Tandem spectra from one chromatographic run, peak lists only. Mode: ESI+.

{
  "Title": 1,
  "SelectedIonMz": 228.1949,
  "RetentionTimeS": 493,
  "mz_array": [214.9843,136.9516,128.9645,126.9651,118.9689,115.9953,113.9648,111.0447,109.0989,101.9657,101.0602,98.0777,97.9721,95.0853],
  "intensity_array": [1636,1716,6596,1795,6059,1903,2198,2333,3298,2118,2761,1770,3591,9999]
}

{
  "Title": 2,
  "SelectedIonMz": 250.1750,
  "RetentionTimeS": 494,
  "mz_array": [216.9081,188.9097,183.9267,172.9227,148.9079,147.9876,133.9700,131.9753,116.9605,115.9597,114.9681,113.9633,112.9670,100.9240],
  "intensity_array": [922,1117,912,1471,804,882,4480,1049,804,9999,1098,3391,765,1343]
}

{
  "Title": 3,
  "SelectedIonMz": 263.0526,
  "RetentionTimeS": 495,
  "mz_array": [227.0450,226.0446,225.0422,210.0088,209.0128,208.0343,207.0324,191.0010,156.0717,151.0341,124.9674,113.9622,97.9700,96.9402],
  "intensity_array": [943,1822,9999,598,2121,1041,7680,1415,494,506,719,512,523,753]
}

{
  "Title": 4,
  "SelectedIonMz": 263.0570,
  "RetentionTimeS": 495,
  "mz_array": [227.0209,226.0727,226.0414,225.0410,209.0093,208.0342,207.0342,191.0007,148.9615,137.9560,126.9870,114.1308,113.9644,110.0699],
  "intensity_array": [1193,788,1671,9999,2009,1446,7221,2169,601,713,554,657,1315,685]
}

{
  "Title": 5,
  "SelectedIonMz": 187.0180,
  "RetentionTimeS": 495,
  "mz_array": [174.8951,158.9345,151.0292,133.0168,128.9630,127.9770,126.9670,118.9950,118.9663,117.9776,116.9714,100.9378,98.9586,97.9683],
  "intensity_array": [1710,1143,1373,1105,3044,1556,7616,845,3227,1355,9999,1105,1162,989]
}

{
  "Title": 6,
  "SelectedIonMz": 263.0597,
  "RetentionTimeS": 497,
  "mz_array": [227.0384,226.0434,225.0419,219.1637,209.0266,208.0328,207.0326,192.9519,191.0064,126.9704,117.0693,116.9646,113.9649,110.0730],
  "intensity_array": [984,1708,9999,940,1786,906,4167,828,2123,923,871,803,1673,1544]
}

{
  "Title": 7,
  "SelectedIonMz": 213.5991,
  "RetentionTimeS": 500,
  "mz_array": [195.0183,164.9980,151.9428,149.9386,149.0154,141.0089,133.9234,132.9262,131.9287,130.9771,121.1000,113.9635,107.0911,95.0879],
  "intensity_array": [982,897,1361,4052,897,1152,1964,882,9999,1044,897,1415,804,1354]
}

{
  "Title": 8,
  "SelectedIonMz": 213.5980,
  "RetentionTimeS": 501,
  "mz_array": [187.0114,168.0105,151.9379,149.9432,134.9298,133.9269,131.9297,130.9300,129.9375,119.0869,113.9640,110.0837,108.9124,95.0831],
  "intensity_array": [671,607,2536,1471,781,3244,9999,698,616,781,1001,652,717,956]
}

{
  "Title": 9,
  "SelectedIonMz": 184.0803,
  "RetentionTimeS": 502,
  "mz_array": [131.9755,128.9377,126.9675,118.9657,118.9418,116.9727,113.9631,112.9540,100.9307,99.9688,99.9354,98.9716,97.9692,96.9366],
  "intensity_array": [374,911,1020,382,1776,944,3310,301,1351,306,629,725,9999,289]
}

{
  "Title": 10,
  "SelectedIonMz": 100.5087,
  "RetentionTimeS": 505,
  "mz_array": [98.9848,98.9542,95.9560],
  "intensity_array": [9999,6003,8191]
}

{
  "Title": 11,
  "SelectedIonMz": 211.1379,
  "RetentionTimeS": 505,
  "mz_array": [180.0815,165.0740,149.9384,149.0947,137.0252,131.9296,129.9359,118.9076,116.9687,114.9481,110.0686,108.9146,105.0702,97.9667],
  "intensity_array": [760,778,1817,541,659,9999,1082,1817,583,1107,854,964,626,659]
}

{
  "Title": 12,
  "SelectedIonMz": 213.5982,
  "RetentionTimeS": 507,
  "mz_array": [185.0264,151.9398,149.9418,142.9805,133.9298,132.9601,131.9286,130.9314,128.0594,116.9705,112.9694,110.9109,105.0720,96.9355],
  "intensity_array": [1282,2413,2700,2292,4631,1839,9999,1025,1011,1825,1659,1343,1267,1236]
}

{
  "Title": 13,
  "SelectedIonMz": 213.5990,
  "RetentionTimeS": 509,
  "mz_array": [195.0296,181.0301,151.9392,149.9405,140.9983,133.9278,132.9330,131.9299,130.9368,126.9820,121.1013,118.9096,105.0717,95.0843],
  "intensity_array": [539,642,1318,3537,483,2719,857,9999,681,474,513,715,504,440]
}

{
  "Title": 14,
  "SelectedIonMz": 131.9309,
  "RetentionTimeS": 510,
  "mz_array": [128.9609,126.9673,123.9585,122.9649,118.9658,117.9830,117.9574,116.9712,115.9669,113.9622,109.9467,108.9134,99.9483,98.9611],
  "intensity_array": [1644,6113,1628,2176,5014,1345,1711,4502,1827,9999,2126,1279,2524,1677]
}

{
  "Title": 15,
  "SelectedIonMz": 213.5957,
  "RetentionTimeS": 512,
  "mz_array": [151.9363,149.9392,133.9275,132.9308,131.9297,126.9644,119.0584,118.9075,116.9681,113.9640,110.9112,108.9144,105.0693,100.9411],
  "intensity_array": [1042,2423,4277,710,9999,997,527,693,1036,767,555,1185,980,739]
}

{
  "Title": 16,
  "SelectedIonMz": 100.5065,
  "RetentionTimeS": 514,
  "mz_array": [98.9838,98.9612,97.0087,96.0059,95.9544],
  "intensity_array": [7886,9999,8027,9152,7886]
}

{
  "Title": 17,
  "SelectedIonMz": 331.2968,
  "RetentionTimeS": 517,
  "mz_array": [271.2494,270.2420,236.8752,226.8841,226.2144,208.8811,202.8768,201.8622,200.8665,190.8737,186.8802,172.8630,162.8736,95.0848],
  "intensity_array": [2472,9999,1094,1016,893,1482,1268,835,2842,3462,958,3100,984,835]
}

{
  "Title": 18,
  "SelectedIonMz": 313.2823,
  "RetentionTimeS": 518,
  "mz_array": [313.2836,310.8932,288.8012,244.9406,225.0386,205.8741,203.8890,191.9017,190.8454,164.0215,151.9595,133.1020,115.9579,113.9630],
  "intensity_array": [9999,608,597,597,1791,671,629,629,938,618,799,757,618,629]
}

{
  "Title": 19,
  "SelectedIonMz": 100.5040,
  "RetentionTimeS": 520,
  "mz_array": [98.9949,98.9627,95.9583],
  "intensity_array": [4130,9999,9887]
}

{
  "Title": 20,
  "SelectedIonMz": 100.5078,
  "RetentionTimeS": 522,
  "mz_array": [98.9602,97.9328],
  "intensity_array": [8360,9999]
}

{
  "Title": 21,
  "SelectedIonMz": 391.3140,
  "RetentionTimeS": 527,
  "mz_array": [311.2177,311.1677,271.2468,270.2426,250.8937,242.8475,235.9257,226.2269,225.0379,207.0336,200.9811,149.0232,133.9733,97.9668],
  "intensity_array": [446,499,2500,9999,427,431,407,538,427,829,465,1188,417,916]
}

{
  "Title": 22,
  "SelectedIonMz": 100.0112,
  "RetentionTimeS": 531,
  "mz_array": [97.9523,96.0092,95.9517,94.9578],
  "intensity_array": [9999,5979,9410,4900]
}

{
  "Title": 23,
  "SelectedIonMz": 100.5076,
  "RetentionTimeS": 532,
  "mz_array": [98.9900,98.9499,95.9576],
  "intensity_array": [7966,8591,9999]
}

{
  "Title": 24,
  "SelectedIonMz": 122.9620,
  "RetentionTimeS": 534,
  "mz_array": [113.9387,110.9434,109.9434,106.9397,104.9606,100.9571,99.9475,98.9503,97.0282],
  "intensity_array": [685,1202,9999,669,533,1431,6528,776,609]
}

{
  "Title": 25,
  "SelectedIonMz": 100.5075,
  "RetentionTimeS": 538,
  "mz_array": [98.9571,95.9508],
  "intensity_array": [8365,9999]
}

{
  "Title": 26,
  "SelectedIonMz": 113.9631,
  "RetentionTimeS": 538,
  "mz_array": [109.9462,108.9577,107.9420,103.9492,102.9583,100.9610,100.0036,98.9632,98.0062],
  "intensity_array": [5371,3432,3508,9999,3208,2015,4179,4030,2986]
}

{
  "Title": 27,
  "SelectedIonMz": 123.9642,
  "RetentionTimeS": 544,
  "mz_array": [119.0715,112.9457,109.9416,104.9650,99.9469],
  "intensity_array": [542,729,5092,596,9999]
}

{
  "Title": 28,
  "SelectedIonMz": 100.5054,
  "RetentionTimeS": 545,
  "mz_array": [98.9894,98.9634,95.9518],
  "intensity_array": [9999,4017,4872]
}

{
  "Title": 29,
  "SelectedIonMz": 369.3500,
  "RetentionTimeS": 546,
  "mz_array": [285.0104,228.2207,227.2125,211.1901,210.1850,201.8621,195.0625,192.1779,163.1606,143.1586,142.1600,131.9300,121.1024,95.0879],
  "intensity_array": [997,784,1335,1532,9999,837,837,1006,1211,819,2146,730,766,1825]
}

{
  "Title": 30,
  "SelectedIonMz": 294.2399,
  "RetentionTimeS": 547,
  "mz_array": [267.0009,240.8725,230.9844,161.0969,157.0822,133.9724,117.9569,116.9564,116.0825,115.9589,113.9606,110.0806,109.1153,105.0686],
  "intensity_array": [831,795,655,726,795,3767,1609,664,664,9999,664,690,673,900]
}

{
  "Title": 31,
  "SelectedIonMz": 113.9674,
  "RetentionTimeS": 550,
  "mz_array": [113.9642,110.9474,107.9562,105.9427,103.9440,102.0188,101.9632,100.9532,98.9600],
  "intensity_array": [2331,3374,3435,3066,2208,1963,3803,9999,2331]
}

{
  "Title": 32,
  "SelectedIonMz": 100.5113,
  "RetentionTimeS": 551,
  "mz_array": [98.9879,98.9579,96.0123,95.9499],
  "intensity_array": [6521,9999,5154,8734]
}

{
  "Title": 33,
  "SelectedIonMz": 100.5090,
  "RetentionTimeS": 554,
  "mz_array": [98.9583,95.9543],
  "intensity_array": [6174,9999]
}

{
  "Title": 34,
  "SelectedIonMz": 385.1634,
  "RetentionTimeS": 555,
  "mz_array": [367.1785,350.1498,349.1478,275.0572,271.0642,259.0601,257.0534,255.0665,253.0518,241.0631,239.0634,239.0351,237.0600,227.0337],
  "intensity_array": [3974,3076,9999,4924,4523,5800,4050,3750,3925,4150,3025,4575,3774,3274]
}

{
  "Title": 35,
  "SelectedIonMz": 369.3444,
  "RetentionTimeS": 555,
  "mz_array": [332.3589,324.1492,299.0680,246.3049,240.8806,218.8650,216.8783,213.1977,199.8686,197.1704,196.1693,149.0490,97.1020,95.0850],
  "intensity_array": [668,586,641,577,577,696,824,1410,787,632,9999,577,1190,632]
}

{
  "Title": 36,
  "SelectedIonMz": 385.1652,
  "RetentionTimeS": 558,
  "mz_array": [385.1657,367.1604,349.1437,293.1248,275.0583,273.0787,271.0602,265.0484,257.0476,255.0803,241.0540,239.0802,239.0381,237.0629],
  "intensity_array": [9999,4201,7323,2729,2441,3195,2208,2585,3913,2602,2478,2459,2873,3735]
}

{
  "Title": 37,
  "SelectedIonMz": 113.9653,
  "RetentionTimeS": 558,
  "mz_array": [113.9624,109.9623,108.9570,108.0154,107.0114,106.9570,105.0123,100.9563,99.0042,98.0075,97.9772,97.0652,97.0079,94.9972],
  "intensity_array": [2446,1284,673,1727,917,856,795,1514,734,9999,1376,657,917,963]
}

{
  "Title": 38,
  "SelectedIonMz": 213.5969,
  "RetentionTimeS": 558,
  "mz_array": [164.9962,154.9853,150.9922,149.9406,140.9968,138.9829,133.9266,131.9285,130.9779,126.9806,116.9590,113.9649,112.9690,108.9160],
  "intensity_array": [932,881,839,3254,2093,1330,5888,9999,1008,1526,966,915,1567,2042]
}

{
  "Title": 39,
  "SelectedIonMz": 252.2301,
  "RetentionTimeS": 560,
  "mz_array": [195.1140,156.9816,135.1154,133.9695,131.0081,118.0685,117.9570,116.9627,115.9595,114.9649,114.9480,113.9630,112.9688,110.0723],
  "intensity_array": [901,719,737,2685,771,997,1057,1351,9999,1187,945,2131,1014,728]
}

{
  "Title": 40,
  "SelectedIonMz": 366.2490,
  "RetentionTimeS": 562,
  "mz_array": [294.8575,249.8189,201.8702,167.0460,160.9960,151.0745,139.0275,136.0856,135.0788,134.0693,133.1010,133.0660,115.9563,105.0701],
  "intensity_array": [860,995,1666,1599,873,3589,833,981,6249,2795,1129,9999,860,4448]
}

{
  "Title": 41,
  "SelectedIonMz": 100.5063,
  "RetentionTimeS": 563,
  "mz_array": [98.9838,98.9660,98.9404,97.9524,96.9594,94.9395],
  "intensity_array": [4021,9999,5875,3918,3918,4124]
}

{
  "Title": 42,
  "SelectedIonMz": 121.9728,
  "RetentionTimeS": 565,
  "mz_array": [120.0635,116.9802,112.9551,111.0063,109.9430,107.9472,105.9628,105.0428,101.9507,99.9490,97.9592],
  "intensity_array": [507,518,507,639,5165,529,595,463,650,9999,705]
}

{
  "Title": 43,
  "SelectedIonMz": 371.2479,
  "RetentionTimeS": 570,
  "mz_array": [371.2475,341.1991,288.8471,285.0067,281.0506,268.9903,267.0313,267.0057,228.0846,218.8729,214.1635,198.1262,159.1019,158.0955],
  "intensity_array": [6088,1365,655,967,595,901,721,1052,547,1039,565,1214,697,9999]
}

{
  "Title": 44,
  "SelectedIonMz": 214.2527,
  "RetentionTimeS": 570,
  "mz_array": [151.9350,149.9413,141.0002,133.9287,132.9310,131.9299,130.9755,129.9364,122.9299,118.9082,113.9627,110.9110,110.0716,108.9137],
  "intensity_array": [1053,1966,439,3025,1343,9999,408,774,1429,1208,1389,475,691,1910]
}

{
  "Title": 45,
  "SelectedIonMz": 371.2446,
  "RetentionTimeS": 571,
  "mz_array": [341.1993,299.0626,285.0112,268.2650,266.9974,218.8663,201.8647,200.8678,198.1357,159.1060,158.0967,131.9663,113.9667,105.0682],
  "intensity_array": [1162,778,1519,1400,1061,1244,860,860,741,1400,9999,787,796,714]
}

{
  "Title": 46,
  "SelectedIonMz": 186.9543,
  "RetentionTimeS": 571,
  "mz_array": [131.9620,128.9617,128.0631,127.9747,126.9667,120.9776,118.9679,118.9466,116.9709,113.9638,112.9586,108.9585,97.9674,96.9356],
  "intensity_array": [1216,3034,1116,1205,6137,1495,2768,1127,9999,1373,1540,1094,3996,1172]
}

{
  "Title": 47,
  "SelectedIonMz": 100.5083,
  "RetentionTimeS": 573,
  "mz_array": [98.9946,98.9599,97.9439,96.0184],
  "intensity_array": [3170,9999,3659,3659]
}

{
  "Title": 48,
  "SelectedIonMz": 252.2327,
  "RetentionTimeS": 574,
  "mz_array": [180.9173,166.9487,147.0469,134.9754,133.9706,125.0687,117.9588,116.9605,115.9591,114.9651,113.9663,110.0730,104.1055,95.0871],
  "intensity_array": [602,641,679,958,2673,777,1313,880,9999,679,1805,641,595,1048]
}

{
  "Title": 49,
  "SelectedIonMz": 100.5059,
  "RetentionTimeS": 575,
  "mz_array": [98.9631,97.9510,97.9297,95.9523],
  "intensity_array": [6065,4263,3361,9999]
}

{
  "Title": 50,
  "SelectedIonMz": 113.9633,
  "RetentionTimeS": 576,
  "mz_array": [113.9661,112.0262,108.0072,107.0115,105.0134,102.9543,102.0106,100.9445,100.0044,99.0010,98.0055,97.9676,96.0822,96.0095],
  "intensity_array": [2727,1543,1983,4711,5068,1625,1929,3086,3940,4326,9999,5371,3857,1763]
}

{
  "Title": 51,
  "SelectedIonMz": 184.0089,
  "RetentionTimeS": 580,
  "mz_array": [136.9539,131.9729,128.9389,127.9773,126.9688,118.9644,118.9425,116.9730,115.9781,113.9639,100.9313,99.9336,98.9672,97.9685],
  "intensity_array": [622,524,1451,355,1319,626,1802,1706,370,2964,1496,642,575,9999]
}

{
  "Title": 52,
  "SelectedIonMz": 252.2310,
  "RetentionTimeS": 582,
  "mz_array": [195.1118,180.9350,166.9138,133.9660,132.0835,131.9282,125.9603,117.9599,116.9585,115.9603,113.9604,110.0733,109.1057,97.1011],
  "intensity_array": [1593,922,990,3366,831,1206,990,910,1786,9999,1627,1240,1194,1535]
}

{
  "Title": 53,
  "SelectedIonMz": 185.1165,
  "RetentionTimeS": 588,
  "mz_array": [131.9748,128.9617,128.9372,127.9761,126.9654,118.9629,118.9403,116.9697,113.9636,101.9353,100.9339,98.9709,97.9682,96.9400],
  "intensity_array": [365,765,467,463,3081,522,1573,1483,2583,381,883,796,9999,455]
}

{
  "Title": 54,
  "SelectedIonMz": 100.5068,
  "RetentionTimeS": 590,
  "mz_array": [98.9580,98.0599,97.9344,96.0076,95.9531],
  "intensity_array": [5096,4776,3822,6050,9999]
}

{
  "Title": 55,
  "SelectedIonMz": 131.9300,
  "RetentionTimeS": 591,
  "mz_array": [128.9644,126.9596,124.9641,121.9681,118.9690,117.9576,116.9714,115.9653,113.9647,106.0139,104.0106,98.0062,97.0094,96.0084],
  "intensity_array": [1960,2252,2527,1926,2046,1344,2517,4340,4880,3005,1293,3493,9999,2783]
}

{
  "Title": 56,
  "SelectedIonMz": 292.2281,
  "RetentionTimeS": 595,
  "mz_array": [236.1253,165.0305,151.0308,150.0215,149.0171,133.9680,132.9661,131.9746,129.0014,119.0858,116.9703,115.9587,114.9602,113.9634],
  "intensity_array": [699,1815,1374,864,762,5034,832,723,738,879,1171,9999,1626,2106]
}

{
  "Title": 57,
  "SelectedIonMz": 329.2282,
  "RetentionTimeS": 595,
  "mz_array": [264.8872,246.8557,226.8999,218.8725,208.8842,204.8804,202.8761,201.8635,200.8660,192.8712,190.8744,172.8601,171.8692,109.1023],
  "intensity_array": [1888,1819,2120,3584,4924,1231,2817,2270,7621,1313,9999,9643,1847,1874]
}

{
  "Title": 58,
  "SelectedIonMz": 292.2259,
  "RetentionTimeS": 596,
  "mz_array": [195.8374,174.1299,151.0283,150.0231,138.9944,133.9697,117.9582,117.0694,116.9616,115.9610,114.9616,113.9667,108.9101,95.0894],
  "intensity_array": [1167,913,1412,1233,942,4152,2920,866,1092,9999,876,1902,847,791]
}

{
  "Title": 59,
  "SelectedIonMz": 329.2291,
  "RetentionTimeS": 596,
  "mz_array": [329.2255,246.8565,226.8907,218.8819,208.8826,202.8688,201.8619,200.8710,199.8710,191.8727,190.8720,189.8798,172.8649,171.8673],
  "intensity_array": [5454,1704,2766,2632,6420,2898,1950,5644,1913,1817,9999,2859,5395,1932]
}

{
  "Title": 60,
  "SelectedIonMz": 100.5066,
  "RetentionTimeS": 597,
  "mz_array": [98.9614,97.9307,95.9502],
  "intensity_array": [9999,2802,6483]
}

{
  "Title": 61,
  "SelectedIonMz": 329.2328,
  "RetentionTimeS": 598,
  "mz_array": [282.8759,228.8748,226.8885,208.8805,202.8725,201.8617,200.8677,199.8724,191.8777,190.8720,172.8615,171.8720,170.8678,156.8660],
  "intensity_array": [1004,1297,1761,2245,2442,1505,3901,1345,1108,9999,9608,1543,1354,1146]
}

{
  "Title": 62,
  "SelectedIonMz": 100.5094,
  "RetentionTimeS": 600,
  "mz_array": [98.9841,98.9594,98.0052,95.9517],
  "intensity_array": [2182,9999,3393,3756]
}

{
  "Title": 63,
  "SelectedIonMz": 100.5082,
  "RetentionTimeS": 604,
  "mz_array": [98.9814,97.9302,97.0105,96.9521],
  "intensity_array": [4302,9999,6453,4947]
}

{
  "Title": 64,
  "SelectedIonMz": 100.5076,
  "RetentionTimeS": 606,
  "mz_array": [98.9579,98.9377,97.9490,95.9512],
  "intensity_array": [9999,5527,3170,5202]
}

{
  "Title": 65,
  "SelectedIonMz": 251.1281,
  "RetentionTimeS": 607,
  "mz_array": [183.9467,180.9139,172.9250,158.1058,149.0194,140.9614,134.9736,133.9672,117.9564,117.0669,115.9597,114.9649,113.9626,97.9686],
  "intensity_array": [991,900,873,926,1174,887,847,4211,1030,1329,9999,1213,3571,1004]
}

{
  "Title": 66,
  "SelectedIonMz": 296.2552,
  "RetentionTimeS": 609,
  "mz_array": [208.8790,189.8803,183.1126,166.0216,165.0177,135.1211,117.9605,116.9698,115.9632,113.9655,109.1011,107.0887,97.9668,95.0876],
  "intensity_array": [601,590,623,1437,9999,796,573,1302,1002,546,857,718,1002,768]
}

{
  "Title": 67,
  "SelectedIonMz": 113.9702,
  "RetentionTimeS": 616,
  "mz_array": [111.9372,110.9379,107.9408,107.0166,105.9403,105.0167,103.9425,101.9532,100.9578,99.9457,99.0146,98.9724,98.0591],
  "intensity_array": [4357,2458,4023,2905,4917,3296,9999,3239,9384,3352,2849,2793,4245]
}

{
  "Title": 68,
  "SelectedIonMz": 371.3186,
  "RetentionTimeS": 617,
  "mz_array": [299.0581,285.0103,281.0616,270.2625,269.2654,268.2619,266.9999,221.8766,201.8774,190.8667,131.9297,115.9587,105.0288,95.0835],
  "intensity_array": [727,1847,680,649,1863,9999,2636,665,665,1127,1033,829,610,696]
}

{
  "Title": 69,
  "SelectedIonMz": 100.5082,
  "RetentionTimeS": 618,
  "mz_array": [98.9804,96.0070,94.9464],
  "intensity_array": [8692,9999,6230]
}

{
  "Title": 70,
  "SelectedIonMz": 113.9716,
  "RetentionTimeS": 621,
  "mz_array": [111.9505,109.9419,108.9615,107.9401,105.9459,103.9460,102.9537,100.9558,99.9497,98.0059],
  "intensity_array": [1308,2451,1838,1894,2423,3064,1421,9999,3147,2145]
}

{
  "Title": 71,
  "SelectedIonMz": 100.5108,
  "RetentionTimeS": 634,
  "mz_array": [98.9650,97.9295],
  "intensity_array": [9999,7257]
}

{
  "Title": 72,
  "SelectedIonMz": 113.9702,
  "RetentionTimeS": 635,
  "mz_array": [109.9471,107.9389,107.0122,105.9676,103.9433,101.9622,101.9444,100.9596,99.9463,98.0029,94.9433],
  "intensity_array": [3122,2946,2312,2485,9999,3642,3410,6821,3872,3410,2312]
}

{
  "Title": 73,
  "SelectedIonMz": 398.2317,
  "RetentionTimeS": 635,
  "mz_array": [398.2329,287.1110,286.1057,268.1012,256.8824,238.8760,220.8611,149.0225,138.0907,137.0845,131.9286,121.0877,120.0805,110.0974],
  "intensity_array": [3918,2267,9999,363,303,467,296,5117,6855,296,262,802,5541,366]
}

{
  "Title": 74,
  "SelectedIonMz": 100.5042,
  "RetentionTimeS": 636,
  "mz_array": [98.9851,98.9599,95.0505],
  "intensity_array": [9790,9999,6384]
}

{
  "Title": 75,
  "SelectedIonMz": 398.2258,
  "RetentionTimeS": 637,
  "mz_array": [372.0464,328.2772,304.8605,295.0074,286.1527,286.1073,283.9758,250.9817,210.8793,208.8896,150.0280,149.0204,138.0912,120.0794],
  "intensity_array": [1432,1255,1274,1647,1274,6098,1274,1216,1255,1333,1294,5488,4646,9999]
}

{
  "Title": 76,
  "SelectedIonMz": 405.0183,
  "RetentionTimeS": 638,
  "mz_array": [375.3430,333.0304,315.1943,274.8279,238.9986,176.9682,150.9871,150.0581,149.0583,149.0297,115.9630,113.9636,106.0361,105.0335],
  "intensity_array": [644,664,810,713,859,898,723,674,9999,693,1357,1943,810,4941]
}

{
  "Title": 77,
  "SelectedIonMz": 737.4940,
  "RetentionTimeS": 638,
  "mz_array": [737.5048,697.7441,612.7750,609.1302,589.0454,552.0078,551.8090,521.2261,477.2107,437.8979,414.8044,349.0861,309.0159,225.0400],
  "intensity_array": [9999,674,525,622,510,547,487,562,472,480,487,502,517,502]
}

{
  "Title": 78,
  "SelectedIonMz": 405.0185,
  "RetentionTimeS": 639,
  "mz_array": [259.1500,241.1256,239.8396,220.8748,176.9993,156.9783,149.0599,133.9705,131.9709,131.9294,128.1519,119.0798,113.9636,105.0335],
  "intensity_array": [1029,1592,1166,987,1029,1193,9999,1125,1001,1111,947,1152,8476,3745]
}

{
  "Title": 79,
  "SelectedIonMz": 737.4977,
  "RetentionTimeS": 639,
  "mz_array": [737.5012,709.3308,607.8464,535.2089,527.5198,518.2853,490.8104,461.3474,459.1820,447.0307,382.8029,335.7199,304.1054,204.9191],
  "intensity_array": [9999,550,614,533,469,493,671,517,550,647,493,477,509,485]
}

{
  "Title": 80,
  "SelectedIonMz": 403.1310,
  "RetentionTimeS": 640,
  "mz_array": [315.1826,307.1126,283.2605,277.1438,241.1306,239.1065,236.8970,183.9312,149.0583,140.9797,133.9717,131.9734,113.9659,105.0324],
  "intensity_array": [952,845,1059,1155,3310,1214,964,1214,2558,893,928,1297,9999,1274]
}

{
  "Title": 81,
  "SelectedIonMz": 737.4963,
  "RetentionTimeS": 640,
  "mz_array": [737.5048,701.4005,682.6589,623.1952,594.4060,545.2122,528.0201,514.9955,509.4267,306.2115,228.0199,226.9040,149.0565,135.0717],
  "intensity_array": [9999,534,479,464,550,448,668,668,479,495,581,471,621,526]
}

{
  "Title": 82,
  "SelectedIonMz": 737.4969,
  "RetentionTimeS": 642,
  "mz_array": [737.5043,627.9559,625.8416,590.8061,580.0799,543.4879,534.1968,525.1892,460.8756,381.9782,337.0653,317.1529,171.0172,121.0651],
  "intensity_array": [9999,721,606,904,558,635,692,692,606,750,683,606,586,635]
}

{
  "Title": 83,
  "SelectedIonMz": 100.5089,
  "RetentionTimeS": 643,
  "mz_array": [98.9631,97.9378,95.9510],
  "intensity_array": [9999,9880,7904]
}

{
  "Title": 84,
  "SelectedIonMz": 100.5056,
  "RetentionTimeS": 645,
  "mz_array": [98.9850,98.9630,97.0068,96.0138],
  "intensity_array": [9999,6946,6207,6418]
}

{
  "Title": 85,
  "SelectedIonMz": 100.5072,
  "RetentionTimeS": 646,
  "mz_array": [98.9801,95.9563],
  "intensity_array": [9442,9999]
}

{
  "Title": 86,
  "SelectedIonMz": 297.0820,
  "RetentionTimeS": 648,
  "mz_array": [285.0326,284.0268,283.0333,281.0482,268.0029,267.0012,266.0139,265.0215,249.9908,248.9904,225.0403,208.0327,207.0309,190.9978],
  "intensity_array": [1966,1899,9130,4201,2771,9999,4379,9096,1843,6625,4982,1787,4548,1553]
}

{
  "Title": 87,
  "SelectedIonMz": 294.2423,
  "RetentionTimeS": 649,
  "mz_array": [283.0288,281.0438,266.9987,265.0204,248.9934,225.8427,225.0443,207.0371,205.0436,165.0126,117.9651,115.9617,109.0998,105.0698],
  "intensity_array": [9896,3469,9999,9745,4301,2517,4914,1871,1514,1717,2671,5800,2007,1938]
}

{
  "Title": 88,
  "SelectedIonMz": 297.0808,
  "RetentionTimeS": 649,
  "mz_array": [284.0322,283.0315,281.0470,267.9990,267.0181,266.9935,266.0253,265.0246,248.9891,225.0413,209.0340,207.0627,207.0296,109.1041],
  "intensity_array": [3022,4572,2788,3152,3698,5429,5156,9999,7597,9452,2715,2204,3969,3552]
}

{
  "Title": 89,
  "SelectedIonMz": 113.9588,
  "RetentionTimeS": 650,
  "mz_array": [109.9477,107.9437,105.9548,105.9407,104.9473,103.9448,100.9553,99.9475,98.9712],
  "intensity_array": [4060,2932,4587,2481,3608,8344,9999,1730,1880]
}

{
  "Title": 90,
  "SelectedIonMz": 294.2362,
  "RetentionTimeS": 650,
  "mz_array": [283.0316,266.9966,265.0214,248.9964,225.0396,210.9921,207.0306,198.9304,135.1183,133.9683,117.9618,115.9614,107.0821,95.0860],
  "intensity_array": [5873,4541,6811,3830,2981,1577,1543,1456,1577,2964,3501,9999,1941,3361]
}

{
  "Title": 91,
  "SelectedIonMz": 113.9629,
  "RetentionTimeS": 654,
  "mz_array": [109.9388,107.9499,107.0072,105.9457,104.9536,103.9449,102.9437,100.9603,100.9443,99.9470,98.9072,96.9635],
  "intensity_array": [5112,5229,2386,4545,5566,5454,9999,4318,4431,4772,5341,5454]
}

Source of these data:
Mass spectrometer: compact
Study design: Wild type and laeA regulator mutant Penicillium solitum were grown on cheese curd agar and extracted with acetonitrile. The design compares the secondary metabolite profiles of the mutant with wild type, with an uninoculated agar control.
Method: LC-MS/MS, Bruker compact
Run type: blank
Data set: 20200304 WT laeA P.solitum extracts
Tags: fungi, laeA
